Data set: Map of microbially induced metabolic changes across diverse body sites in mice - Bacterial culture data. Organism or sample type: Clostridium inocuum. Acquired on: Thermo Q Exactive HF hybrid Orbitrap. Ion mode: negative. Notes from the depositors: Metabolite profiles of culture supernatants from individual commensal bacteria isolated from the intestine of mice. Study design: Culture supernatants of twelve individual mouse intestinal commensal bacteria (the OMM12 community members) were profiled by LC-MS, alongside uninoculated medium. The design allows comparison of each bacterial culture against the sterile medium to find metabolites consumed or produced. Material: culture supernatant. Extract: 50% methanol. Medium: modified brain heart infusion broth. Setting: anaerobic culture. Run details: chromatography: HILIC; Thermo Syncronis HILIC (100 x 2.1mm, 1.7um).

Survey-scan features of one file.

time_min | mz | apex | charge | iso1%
8.20 | 277.121 | 3.1e4 | - | -
8.20 | 375.187 | 2.8e4 | - | -
8.20 | 366.213 | 1.4e4 | - | -
8.20 | 398.202 | 1.3e4 | - | -
8.20 | 445.228 | 1.3e4 | - | -
8.20 | 327.166 | 1.1e4 | - | -
8.21 | 256.129 | 7.7e4 | - | -
8.21 | 213.048 | 2.6e4 | - | -
8.21 | 273.108 | 1.8e4 | - | -
8.21 | 359.192 | 1.7e4 | - | -
8.22 | 412.218 | 8.6e4 | 1 | 19
8.22 | 146.923 | 5.2e4 | - | -
8.22 | 435.186 | 4.8e4 | 1 | 22
8.22 | 704.305 | 3.2e4 | 1 | 41
8.22 | 379.170 | 3.0e4 | 1 | 19
8.22 | 594.250 | 2.9e4 | - | -
8.22 | 182.056 | 2.0e4 | - | -
8.22 | 494.221 | 1.5e4 | - | -
8.22 | 366.129 | 1.2e4 | - | -
8.24 | 302.134 | 4.5e4 | 1 | 11
8.24 | 262.085 | 1.6e4 | - | -
8.24 | 326.828 | 1.3e4 | - | -
8.24 | 241.118 | 1.2e4 | - | -
8.25 | 192.928 | 5.1e4 | - | -
8.25 | 642.320 | 1.8e4 | - | -
8.25 | 251.077 | 1.3e4 | - | -
8.26 | 318.165 | 7.7e4 | - | -
8.26 | 672.333 | 5.0e4 | 1 | 28
8.26 | 257.074 | 4.8e4 | - | -
8.26 | 655.255 | 2.7e4 | - | -
8.26 | 502.773 | 2.3e4 | - | -
8.26 | 294.108 | 2.1e4 | - | -
8.26 | 248.959 | 1.7e4 | - | -
8.26 | 372.187 | 1.6e4 | - | -
8.26 | 413.202 | 1.1e4 | - | -
8.28 | 323.027 | 8.0e4 | 1 | 10
8.28 | 331.161 | 4.9e4 | 1 | 13
8.28 | 171.077 | 4.4e4 | - | -
8.28 | 134.864 | 4.0e4 | - | -
8.28 | 477.281 | 3.5e4 | - | -
8.28 | 312.116 | 1.8e4 | - | -
8.28 | 270.119 | 1.8e4 | - | -
8.28 | 224.076 | 1.6e4 | - | -
8.28 | 420.197 | 1.5e4 | - | -
8.28 | 178.071 | 1.2e4 | - | -
8.29 | 132.867 | 7.9e4 | - | -
8.29 | 663.296 | 6.2e4 | 1 | 32
8.29 | 116.920 | 3.8e4 | - | -
8.29 | 134.865 | 3.1e4 | - | -
8.29 | 484.239 | 2.9e4 | 1 | 23
8.29 | 136.862 | 2.0e4 | - | -
8.29 | 167.996 | 1.7e4 | - | -
8.30 | 511.265 | 2.7e4 | - | -
8.30 | 573.265 | 2.6e4 | 1 | 24
8.31 | 180.899 | 1.0e5 | - | -
8.31 | 232.930 | 9.5e4 | - | -
8.31 | 172.867 | 9.0e4 | - | -
8.31 | 362.873 | 6.5e4 | - | -
8.31 | 258.914 | 6.1e4 | - | -
8.31 | 559.270 | 5.7e4 | - | -
8.31 | 318.129 | 5.0e4 | - | -
8.31 | 229.936 | 4.9e4 | - | -
8.31 | 500.234 | 4.7e4 | - | -
8.31 | 406.181 | 3.6e4 | - | -
8.31 | 470.223 | 2.8e4 | 1 | 21
8.31 | 407.165 | 2.7e4 | - | -
8.31 | 566.256 | 2.1e4 | - | -
8.31 | 399.270 | 1.8e4 | - | -
8.31 | 138.906 | 1.8e4 | - | -
8.31 | 286.139 | 1.3e4 | - | -
8.31 | 297.081 | 1.1e4 | - | -
8.32 | 373.171 | 8.4e4 | 1 | 15
8.32 | 301.150 | 8.1e4 | - | -
8.32 | 332.145 | 7.7e4 | 1 | 17
8.32 | 236.014 | 6.3e4 | - | -
8.32 | 165.018 | 5.8e4 | - | -
8.32 | 514.249 | 5.6e4 | - | -
8.32 | 560.254 | 4.8e4 | - | -
8.32 | 61.988 | 4.1e4 | - | -
8.32 | 431.150 | 3.6e4 | - | -
8.32 | 337.061 | 3.5e4 | - | -
8.32 | 309.108 | 3.1e4 | - | -
8.32 | 650.349 | 2.5e4 | 1 | 38
8.32 | 405.197 | 2.5e4 | - | -
8.32 | 371.192 | 2.4e4 | - | -
8.32 | 230.006 | 2.1e4 | - | -
8.32 | 417.197 | 2.0e4 | - | -
8.32 | 594.250 | 2.0e4 | - | -
8.32 | 259.128 | 1.9e4 | - | -
8.32 | 129.019 | 1.9e4 | - | -
8.32 | 340.197 | 1.8e4 | - | -
8.32 | 177.022 | 1.7e4 | - | -
8.32 | 359.192 | 1.7e4 | - | -
8.32 | 361.171 | 1.7e4 | - | -
8.32 | 251.988 | 1.6e4 | - | -
8.32 | 445.192 | 1.4e4 | - | -
8.32 | 433.192 | 1.3e4 | - | -
8.32 | 243.930 | 1.2e4 | - | -
8.32 | 515.244 | 1.1e4 | - | -
8.32 | 335.144 | 1.1e4 | - | -
8.33 | 685.315 | 1.1e5 | 2 | 64
8.33 | 475.202 | 1.1e5 | - | -
8.33 | 463.148 | 5.7e4 | - | -
8.33 | 543.276 | 3.6e4 | - | -
8.33 | 274.139 | 3.5e4 | - | -
8.33 | 188.103 | 3.4e4 | - | -
8.33 | 716.344 | 3.2e4 | - | -
8.33 | 502.213 | 2.6e4 | - | -
8.33 | 296.064 | 2.4e4 | - | -
8.33 | 189.931 | 2.3e4 | - | -
8.33 | 501.229 | 1.6e4 | - | -
8.33 | 458.223 | 1.4e4 | - | -
8.33 | 365.154 | 1.4e4 | - | -
8.35 | 202.082 | 7.4e4 | - | -
8.35 | 301.129 | 5.4e4 | - | -
8.35 | 304.150 | 4.3e4 | - | -
8.35 | 380.228 | 3.5e4 | - | -
8.35 | 476.234 | 3.4e4 | - | -
8.35 | 84.009 | 2.7e4 | - | -
8.35 | 101.072 | 1.7e4 | - | -
8.35 | 663.302 | 1.1e4 | - | -
8.36 | 428.213 | 5.7e4 | - | -
8.36 | 604.244 | 5.4e4 | - | -
8.36 | 287.135 | 3.3e4 | - | -
8.36 | 213.048 | 3.2e4 | - | -
8.36 | 431.176 | 2.9e4 | - | -
8.36 | 413.163 | 1.5e4 | - | -
8.36 | 272.124 | 1.5e4 | - | -
8.37 | 371.264 | 7.5e4 | 1 | 21
8.37 | 423.234 | 1.6e4 | - | -
8.37 | 497.249 | 1.3e4 | - | -
8.38 | 174.087 | 9.0e4 | - | -
8.38 | 252.145 | 6.7e4 | - | -
8.38 | 503.159 | 4.4e4 | 1 | 21
8.38 | 131.082 | 3.7e4 | - | -
8.38 | 306.093 | 3.3e4 | 1 | 13
8.38 | 157.011 | 3.2e4 | - | -
8.38 | 460.203 | 2.1e4 | - | -
8.38 | 84.990 | 1.4e4 | - | -
8.40 | 131.046 | 1.0e5 | - | -
8.40 | 243.058 | 8.9e4 | 1 | 7
8.40 | 232.093 | 7.4e4 | - | -
8.40 | 499.250 | 7.1e4 | 1 | 20
8.40 | 385.255 | 3.4e4 | 1 | 21
8.40 | 335.132 | 3.1e4 | - | -
8.40 | 145.097 | 3.0e4 | - | -
8.40 | 323.027 | 2.8e4 | - | -
8.40 | 288.119 | 2.0e4 | - | -
8.40 | 463.265 | 1.9e4 | - | -
8.40 | 302.134 | 1.3e4 | - | -
8.41 | 566.748 | 3.9e4 | 2 | 48
8.41 | 346.054 | 3.8e4 | - | -
8.41 | 660.308 | 3.3e4 | 1 | 30
8.41 | 273.069 | 3.0e4 | - | -
8.41 | 429.197 | 1.3e4 | - | -
8.41 | 519.239 | 1.1e4 | - | -
8.42 | 102.948 | 5.0e4 | - | -
8.42 | 170.870 | 4.1e4 | - | -
8.42 | 461.187 | 3.9e4 | 1 | 19
8.42 | 172.867 | 2.9e4 | - | -
8.42 | 132.867 | 2.8e4 | - | -
8.42 | 318.129 | 2.0e4 | - | -
8.42 | 180.899 | 1.9e4 | - | -
8.42 | 391.233 | 1.4e4 | - | -
8.42 | 389.221 | 1.4e4 | - | -
8.42 | 134.865 | 1.4e4 | - | -
8.42 | 134.864 | 1.3e4 | - | -
8.42 | 258.914 | 1.2e4 | - | -
8.43 | 98.939 | 1.0e5 | 1 | 3
8.43 | 201.956 | 9.8e4 | - | -
8.43 | 746.352 | 7.4e4 | 1 | 33
8.43 | 332.145 | 7.0e4 | - | -
8.43 | 276.119 | 3.4e4 | 1 | 10
8.43 | 171.006 | 3.1e4 | - | -
8.43 | 511.322 | 2.5e4 | - | -
8.43 | 496.179 | 1.5e4 | - | -
8.43 | 550.213 | 1.4e4 | - | -
8.43 | 421.244 | 1.2e4 | - | -
8.45 | 357.249 | 1.1e5 | 1 | 17
8.45 | 210.087 | 9.3e4 | - | -
8.45 | 203.066 | 7.5e4 | - | -
8.45 | 403.181 | 5.9e4 | 1 | 16
8.45 | 301.129 | 2.3e4 | - | -
8.45 | 358.171 | 1.7e4 | - | -
8.45 | 100.914 | 1.3e4 | - | -
8.45 | 676.303 | 1.3e4 | - | -
8.45 | 296.085 | 1.1e4 | - | -
8.46 | 260.087 | 8.0e4 | - | -
8.46 | 549.165 | 7.3e4 | 1 | 23
8.46 | 464.122 | 5.3e4 | - | -
8.46 | 432.184 | 4.3e4 | - | -
8.46 | 365.194 | 3.5e4 | - | -
8.46 | 435.234 | 3.2e4 | - | -
8.46 | 722.297 | 3.2e4 | - | -
8.46 | 419.176 | 1.2e4 | - | -
8.47 | 246.108 | 1.1e5 | - | -
8.47 | 433.192 | 2.4e4 | - | -
8.47 | 373.171 | 2.3e4 | - | -
8.47 | 304.113 | 1.8e4 | - | -
8.47 | 488.197 | 1.5e4 | - | -
8.47 | 414.270 | 1.3e4 | - | -
8.49 | 547.224 | 5.7e4 | - | -
8.49 | 487.213 | 5.3e4 | - | -
8.49 | 460.203 | 3.9e4 | - | -
8.49 | 346.124 | 3.8e4 | - | -
8.49 | 544.223 | 3.1e4 | - | -
8.49 | 320.171 | 2.9e4 | 1 | 14
8.49 | 367.069 | 2.9e4 | - | -
8.49 | 526.249 | 2.6e4 | - | -
8.49 | 454.301 | 1.7e4 | - | -
8.49 | 335.132 | 1.5e4 | - | -
8.49 | 119.924 | 1.5e4 | - | -
8.49 | 465.244 | 1.4e4 | - | -
8.49 | 306.129 | 1.4e4 | - | -
8.49 | 297.084 | 1.3e4 | - | -
8.49 | 385.171 | 1.2e4 | - | -
8.50 | 368.192 | 5.5e4 | - | -
8.50 | 414.197 | 5.2e4 | - | -
8.50 | 275.087 | 2.5e4 | - | -
8.50 | 357.224 | 2.5e4 | - | -
8.50 | 587.265 | 1.9e4 | - | -
8.50 | 273.119 | 1.6e4 | - | -
8.50 | 355.233 | 1.6e4 | - | -
8.50 | 175.957 | 1.6e4 | - | -
8.50 | 543.239 | 1.2e4 | - | -
8.50 | 115.897 | 1.2e4 | - | -
8.51 | 311.036 | 9.8e4 | 1 | 12
8.51 | 324.166 | 7.2e4 | 1 | 17
8.51 | 431.179 | 5.4e4 | - | -
8.51 | 352.197 | 3.8e4 | - | -
8.51 | 262.103 | 2.4e4 | - | -
8.51 | 188.949 | 2.1e4 | - | -
8.51 | 341.145 | 1.9e4 | - | -
8.51 | 433.177 | 1.8e4 | - | -
8.52 | 329.218 | 7.1e4 | 1 | 15
8.52 | 358.106 | 6.3e4 | - | -
8.52 | 343.233 | 4.7e4 | - | -
8.52 | 200.017 | 3.9e4 | - | -
8.52 | 115.003 | 3.6e4 | - | -
8.52 | 171.910 | 3.2e4 | - | -
8.52 | 188.067 | 2.7e4 | - | -
8.52 | 294.157 | 2.2e4 | - | -
8.52 | 292.113 | 2.2e4 | - | -
8.52 | 114.019 | 2.1e4 | - | -
8.52 | 329.145 | 1.6e4 | - | -
8.52 | 135.894 | 1.3e4 | - | -
8.52 | 594.250 | 1.1e4 | - | -
8.54 | 524.245 | 7.4e4 | - | -
8.54 | 218.077 | 6.0e4 | - | -
8.54 | 396.187 | 5.2e4 | 1 | 22
8.54 | 346.054 | 5.2e4 | - | -
8.54 | 433.155 | 3.0e4 | - | -
8.54 | 285.101 | 2.7e4 | - | -
8.54 | 429.197 | 2.2e4 | - | -
8.54 | 387.234 | 2.2e4 | - | -
8.55 | 257.124 | 8.2e4 | 1 | 10
8.55 | 559.234 | 6.3e4 | 1 | 23
8.55 | 78.959 | 5.1e4 | - | -
8.55 | 136.891 | 4.5e4 | - | -
8.55 | 549.276 | 3.7e4 | 1 | 23
8.55 | 238.993 | 3.6e4 | - | -
8.55 | 258.108 | 3.5e4 | - | -
8.55 | 165.018 | 3.2e4 | - | -
8.55 | 290.098 | 3.2e4 | - | -
8.55 | 343.208 | 2.9e4 | - | -
8.55 | 147.029 | 2.7e4 | - | -
8.55 | 112.040 | 2.6e4 | - | -
8.55 | 543.687 | 2.5e4 | 2 | 44
8.55 | 352.099 | 1.5e4 | - | -
8.56 | 222.048 | 6.7e4 | - | -
8.56 | 415.229 | 3.1e4 | 1 | 21
8.56 | 190.017 | 2.7e4 | - | -
8.56 | 309.004 | 2.5e4 | - | -
8.56 | 236.022 | 2.2e4 | - | -
8.56 | 281.026 | 2.1e4 | - | -
8.56 | 331.124 | 1.4e4 | - | -
8.56 | 274.103 | 1.2e4 | - | -
8.57 | 359.228 | 8.9e4 | 1 | 17
8.57 | 673.266 | 8.6e4 | 1 | 29
8.57 | 575.229 | 7.6e4 | - | -
8.57 | 253.986 | 6.9e4 | - | -
8.57 | 423.161 | 4.9e4 | 2 | 36
8.57 | 155.058 | 3.6e4 | - | -
8.57 | 93.045 | 3.6e4 | - | -
8.57 | 371.155 | 3.5e4 | - | -
8.57 | 191.986 | 3.3e4 | - | -
8.57 | 420.233 | 2.9e4 | - | -
8.57 | 333.140 | 2.8e4 | - | -
8.57 | 209.997 | 2.6e4 | - | -
8.57 | 110.072 | 2.1e4 | - | -
8.57 | 215.066 | 2.0e4 | - | -
8.58 | 276.137 | 7.4e4 | - | -
8.58 | 257.064 | 5.0e4 | - | -
8.58 | 203.928 | 4.7e4 | - | -
8.58 | 114.949 | 4.6e4 | - | -
8.58 | 373.218 | 2.6e4 | - | -
8.58 | 261.071 | 2.4e4 | - | -
8.58 | 400.229 | 2.2e4 | - | -
8.58 | 159.938 | 2.1e4 | - | -
8.58 | 200.933 | 2.0e4 | - | -
8.58 | 698.308 | 1.5e4 | - | -
8.58 | 451.229 | 1.5e4 | - | -
8.58 | 430.228 | 1.3e4 | - | -
8.58 | 100.952 | 1.3e4 | - | -
8.58 | 84.938 | 1.2e4 | - | -
8.58 | 474.182 | 1.2e4 | - | -
8.60 | 374.130 | 6.3e4 | - | -
8.60 | 344.090 | 4.4e4 | - | -
8.60 | 399.234 | 1.8e4 | - | -
8.60 | 329.193 | 1.6e4 | - | -
8.60 | 289.114 | 1.6e4 | - | -
8.60 | 580.200 | 1.4e4 | - | -
8.60 | 248.904 | 1.3e4 | - | -
8.60 | 509.163 | 1.2e4 | - | -
8.60 | 414.245 | 1.2e4 | - | -
8.60 | 309.078 | 1.1e4 | - | -
8.61 | 308.160 | 4.4e4 | - | -
8.61 | 341.218 | 2.4e4 | - | -
8.61 | 502.249 | 2.0e4 | - | -
8.61 | 297.020 | 1.6e4 | - | -
8.61 | 425.213 | 1.2e4 | - | -
8.62 | 301.186 | 1.1e5 | 1 | 12
8.62 | 488.197 | 1.0e5 | - | -
8.62 | 386.239 | 9.2e4 | 1 | 21
8.62 | 332.030 | 8.0e4 | - | -
8.62 | 372.223 | 7.3e4 | 1 | 16
8.62 | 333.058 | 6.1e4 | - | -
8.62 | 359.192 | 6.0e4 | - | -
8.62 | 406.217 | 5.2e4 | - | -
8.62 | 306.093 | 4.7e4 | - | -
8.62 | 118.050 | 3.3e4 | - | -
8.62 | 228.020 | 3.3e4 | - | -
8.62 | 335.156 | 2.9e4 | - | -
8.62 | 416.249 | 2.6e4 | - | -
8.62 | 340.161 | 2.5e4 | - | -
8.62 | 168.066 | 2.4e4 | - | -
8.62 | 147.066 | 2.3e4 | - | -
8.62 | 291.027 | 2.2e4 | - | -
8.62 | 412.254 | 2.2e4 | - | -
8.62 | 491.161 | 2.0e4 | - | -
8.62 | 267.010 | 1.8e4 | - | -
8.62 | 207.050 | 1.7e4 | - | -
8.62 | 401.213 | 1.6e4 | - | -
8.62 | 175.071 | 1.4e4 | - | -
8.62 | 688.349 | 1.4e4 | - | -
8.62 | 274.176 | 1.3e4 | - | -
8.62 | 473.271 | 1.2e4 | - | -
8.62 | 429.244 | 1.1e4 | - | -
8.62 | 458.260 | 1.1e4 | - | -
8.63 | 307.149 | 1.0e5 | 1 | 13
8.63 | 373.207 | 7.7e4 | 1 | 15
8.63 | 317.145 | 5.0e4 | - | -
8.63 | 462.182 | 4.6e4 | 1 | 16
8.63 | 296.135 | 3.4e4 | - | -
8.63 | 224.067 | 3.0e4 | - | -
8.63 | 404.140 | 2.7e4 | - | -
8.63 | 389.130 | 2.7e4 | - | -
8.63 | 217.118 | 2.6e4 | - | -
8.63 | 270.156 | 2.4e4 | - | -
8.63 | 402.234 | 2.3e4 | - | -
8.63 | 301.040 | 2.1e4 | - | -
8.63 | 84.009 | 2.0e4 | - | -
8.63 | 502.232 | 1.9e4 | - | -
8.63 | 115.020 | 1.7e4 | - | -
8.63 | 133.050 | 1.7e4 | - | -
8.63 | 349.161 | 1.5e4 | - | -
8.63 | 359.203 | 1.3e4 | - | -
8.65 | 322.043 | 9.5e4 | 1 | 9
8.65 | 326.145 | 2.3e4 | - | -
8.65 | 171.040 | 1.7e4 | - | -
8.65 | 115.943 | 1.2e4 | - | -
8.66 | 313.187 | 1.0e5 | 1 | 14
8.66 | 142.928 | 4.5e4 | - | -
8.66 | 274.151 | 4.4e4 | - | -
8.66 | 172.946 | 3.1e4 | - | -
8.66 | 358.208 | 1.8e4 | - | -
8.66 | 444.244 | 1.5e4 | - | -
8.66 | 169.952 | 1.4e4 | - | -
8.66 | 161.092 | 1.2e4 | - | -
8.67 | 362.049 | 6.9e4 | - | -
8.67 | 211.083 | 5.5e4 | - | -
8.67 | 268.104 | 5.4e4 | - | -
8.67 | 316.059 | 3.2e4 | - | -
8.67 | 300.047 | 2.1e4 | - | -
8.67 | 446.260 | 2.0e4 | - | -
8.67 | 318.129 | 2.0e4 | - | -
8.67 | 260.087 | 1.9e4 | - | -
8.67 | 317.181 | 1.5e4 | - | -
8.67 | 549.214 | 1.4e4 | - | -
8.67 | 443.629 | 1.3e4 | 2 | 48
8.67 | 287.171 | 1.3e4 | - | -
8.67 | 284.121 | 1.2e4 | - | -
8.67 | 229.951 | 1.2e4 | - | -
8.67 | 287.146 | 1.1e4 | - | -
8.67 | 312.130 | 1.1e4 | - | -
8.68 | 375.114 | 9.0e4 | 1 | 15
8.68 | 239.015 | 8.0e4 | 1 | 6
8.68 | 260.135 | 7.2e4 | - | -
8.68 | 100.926 | 4.5e4 | - | -
8.68 | 487.208 | 2.4e4 | 2 | 42
